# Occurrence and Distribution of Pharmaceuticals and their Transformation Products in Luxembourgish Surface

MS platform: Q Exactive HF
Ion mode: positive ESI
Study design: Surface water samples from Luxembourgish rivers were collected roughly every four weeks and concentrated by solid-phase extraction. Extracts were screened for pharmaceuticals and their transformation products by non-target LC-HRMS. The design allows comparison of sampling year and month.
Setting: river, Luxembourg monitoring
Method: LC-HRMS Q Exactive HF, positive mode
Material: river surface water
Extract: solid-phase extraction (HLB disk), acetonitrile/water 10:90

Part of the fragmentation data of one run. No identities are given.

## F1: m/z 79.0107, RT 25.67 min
intense at m/z 61.0108,63.9979.
moderate at m/z 62.0186.
faint at m/z 62.9901.

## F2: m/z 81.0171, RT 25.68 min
intense at m/z 65.9937,81.0171.
moderate at m/z 63.0066,64.0145.
faint at m/z 61.0109,64.9859.

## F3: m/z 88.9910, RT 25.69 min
intense at m/z 72.0445.
moderate at m/z 56.9651.
faint at m/z 56.9424,57.0338,61.0843,63.9748,70.9805,71.0685,72.9372.

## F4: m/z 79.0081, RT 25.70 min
intense at m/z 61.0108,63.9979.
moderate at m/z 62.0187.
faint at m/z 62.9901.

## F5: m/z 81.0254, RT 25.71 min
intense at m/z 63.0066,65.9937.
moderate at m/z 64.0145.
faint at m/z 61.0108,64.9859.

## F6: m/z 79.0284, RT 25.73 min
intense at m/z 61.0108,63.9979.
moderate at m/z 62.0187.
faint at m/z 62.9901.

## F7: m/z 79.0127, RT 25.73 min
intense at m/z 61.0108,63.9979.
moderate at m/z 62.0187.
faint at m/z 62.9901.

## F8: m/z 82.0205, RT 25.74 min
intense at m/z 65.9937,82.0205.
moderate at m/z 64.0100,66.9971.
faint at m/z 62.0142,63.0066,64.9859,65.0178.

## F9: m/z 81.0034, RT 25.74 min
intense at m/z 63.0066,65.9936.
moderate at m/z 64.0144.
faint at m/z 61.0108,64.9859.

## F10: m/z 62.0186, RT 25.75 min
intense at m/z 62.0187.
faint at m/z 59.9667.

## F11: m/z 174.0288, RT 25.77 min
intense at m/z 160.0142.
moderate at m/z 116.9664,130.9821,131.9817,145.9971,159.0135,174.0289.
faint at m/z 117.9663,131.9535,132.0810,144.9977,157.9970,159.9851.

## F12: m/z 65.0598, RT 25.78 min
intense at m/z 51.4867,51.6045,60.6651.

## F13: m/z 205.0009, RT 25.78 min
intense at m/z 130.9821,144.9977,190.9854.
moderate at m/z 61.0109,159.0134,176.9698,205.0012.
faint at m/z 112.9710,116.9666,126.9869,145.1015,159.1170,160.9749,162.9541,172.9745,173.0290,179.0002,187.1120,187.1482.

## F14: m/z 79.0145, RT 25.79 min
intense at m/z 61.0108,63.9979.
moderate at m/z 62.0187.
faint at m/z 62.9901.

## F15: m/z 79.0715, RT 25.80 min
intense at m/z 61.0109,63.9979.
moderate at m/z 62.0187.
faint at m/z 62.9902.

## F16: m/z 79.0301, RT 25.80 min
intense at m/z 61.0109,63.9979.
moderate at m/z 62.0187.
faint at m/z 62.9901.

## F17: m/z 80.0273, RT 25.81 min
intense at m/z 63.9979,65.0012,80.0247.
moderate at m/z 62.0103,62.0142,63.0220,64.9974.
faint at m/z 53.0388,62.9901,63.0181.

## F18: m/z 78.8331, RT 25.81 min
intense at m/z 61.0109,63.9979.
moderate at m/z 62.0187.
faint at m/z 62.9901.

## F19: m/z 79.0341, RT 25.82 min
intense at m/z 61.0109,63.9979.
moderate at m/z 62.0187.
faint at m/z 62.9901.

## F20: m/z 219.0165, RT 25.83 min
intense at m/z 159.0133.
moderate at m/z 130.9820,144.9976,173.0290,219.0167.
faint at m/z 61.0109,116.9663,126.9867,141.0024,156.9977,174.9905,176.9697,203.9932,205.0010.

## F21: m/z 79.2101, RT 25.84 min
intense at m/z 61.0109,63.9979.
moderate at m/z 62.0187.
faint at m/z 62.9901.

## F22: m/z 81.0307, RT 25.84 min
intense at m/z 63.0066,65.9937.
moderate at m/z 64.0145.
faint at m/z 61.0109,64.9859.

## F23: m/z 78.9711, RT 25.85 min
intense at m/z 61.0108,63.9979.
moderate at m/z 62.0187.
faint at m/z 62.9901.

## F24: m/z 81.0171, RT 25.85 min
intense at m/z 65.9937,81.0171.
moderate at m/z 63.0066,64.0145.
faint at m/z 61.0109,64.9859.

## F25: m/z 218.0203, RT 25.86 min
intense at m/z 158.0172.
moderate at m/z 129.9859,144.0015,172.0328,218.0205.
faint at m/z 61.0109,115.9702,143.0023,156.0018,156.0739,157.0181,173.9945,175.9735,202.9969,204.0050.

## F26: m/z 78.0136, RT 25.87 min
intense at m/z 62.9901,63.9979,78.0135.
moderate at m/z 61.0109.
faint at m/z 62.0187.

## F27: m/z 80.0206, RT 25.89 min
intense at m/z 63.9979,80.0213,80.0246.
moderate at m/z 62.0103,62.0142,63.0220,64.9974,65.0012.
faint at m/z 53.0388,62.9901,63.0181.

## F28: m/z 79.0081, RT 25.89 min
intense at m/z 61.0108,63.9979.
moderate at m/z 62.0186.
faint at m/z 62.9901.

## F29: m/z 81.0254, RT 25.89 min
intense at m/z 63.0066,65.9937.
moderate at m/z 64.0145.
faint at m/z 61.0109,64.9859.

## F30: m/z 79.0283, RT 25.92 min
intense at m/z 61.0108,63.9979.
moderate at m/z 62.0186.
faint at m/z 62.9901.

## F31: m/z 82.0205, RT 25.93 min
intense at m/z 65.9937,82.0205.
moderate at m/z 64.0100,66.9971.
faint at m/z 62.0142,64.9859,65.0178,80.0578.

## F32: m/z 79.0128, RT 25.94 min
intense at m/z 61.0109,63.9979.
moderate at m/z 62.0187.
faint at m/z 62.9901.

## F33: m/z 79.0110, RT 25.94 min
intense at m/z 61.0108,63.9979.
moderate at m/z 62.0187.
faint at m/z 62.9901.

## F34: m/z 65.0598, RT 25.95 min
intense at m/z 51.4419,52.6313.

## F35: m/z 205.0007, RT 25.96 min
intense at m/z 130.9820,144.9977,190.9854.
moderate at m/z 61.0109,116.9665,159.0133,176.9697,205.0011.
faint at m/z 112.9710,126.9867,145.1013,158.9739,159.1173,160.9747,162.9540,163.1123,173.0287,179.0004,187.1118,187.1485,189.9780.

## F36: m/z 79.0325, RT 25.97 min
intense at m/z 61.0108,63.9979.
moderate at m/z 62.0187.
faint at m/z 62.9901.

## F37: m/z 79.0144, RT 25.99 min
intense at m/z 61.0108,63.9979.
moderate at m/z 62.0186.
faint at m/z 62.9901.

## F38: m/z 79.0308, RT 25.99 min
intense at m/z 61.0108,63.9979.
moderate at m/z 62.0187.
faint at m/z 62.9901.

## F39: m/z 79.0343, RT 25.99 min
intense at m/z 61.0108,63.9979.
moderate at m/z 62.0187.
faint at m/z 62.9901.

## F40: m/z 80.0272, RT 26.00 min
intense at m/z 63.9979,65.0011,80.0246.
moderate at m/z 62.0103,62.0141,63.0220,64.9974.
faint at m/z 53.0388,62.9901,63.0181.
